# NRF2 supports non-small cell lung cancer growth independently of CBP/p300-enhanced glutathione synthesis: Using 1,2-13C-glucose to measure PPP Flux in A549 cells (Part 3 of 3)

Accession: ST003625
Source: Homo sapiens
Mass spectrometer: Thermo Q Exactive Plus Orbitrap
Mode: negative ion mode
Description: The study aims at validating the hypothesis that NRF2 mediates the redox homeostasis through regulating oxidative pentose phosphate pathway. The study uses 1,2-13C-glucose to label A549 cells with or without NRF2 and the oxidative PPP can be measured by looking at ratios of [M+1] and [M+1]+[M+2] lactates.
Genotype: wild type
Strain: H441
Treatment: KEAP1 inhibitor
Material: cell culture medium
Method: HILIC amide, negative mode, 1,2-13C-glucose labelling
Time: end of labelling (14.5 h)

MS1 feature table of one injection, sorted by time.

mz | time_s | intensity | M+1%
123.901 | 466 | 5.9e5 | -
76.969 | 466 | 1.3e5 | -
172.883 | 466 | 7.7e4 | -
125.899 | 466 | 2.1e5 | -
154.938 | 466 | 1.1e5 | -
169.876 | 466 | 1.1e5 | -
137.026 | 468 | 8.3e4 | -
94.979 | 468 | 1.2e6 | -
125.899 | 468 | 2.0e5 | -
60.031 | 468 | 1.5e5 | -
76.969 | 468 | 1.3e5 | -
155.063 | 469 | 1.1e5 | -
173.030 | 469 | 7.4e4 | -
116.968 | 469 | 8.1e4 | -
117.927 | 469 | 1.1e6 | -
172.949 | 469 | 7.4e4 | -
116.933 | 470 | 5.2e5 | -
154.938 | 471 | 1.0e5 | -
116.933 | 471 | 5.2e5 | -
137.026 | 471 | 1.0e5 | -
116.933 | 473 | 5.0e5 | -
125.899 | 473 | 2.1e5 | -
94.979 | 474 | 1.3e6 | -
251.022 | 474 | 7.5e4 | -
154.940 | 474 | 9.7e4 | -
123.901 | 475 | 5.8e5 | -
116.933 | 475 | 5.4e5 | -
142.019 | 476 | 2.9e5 | -
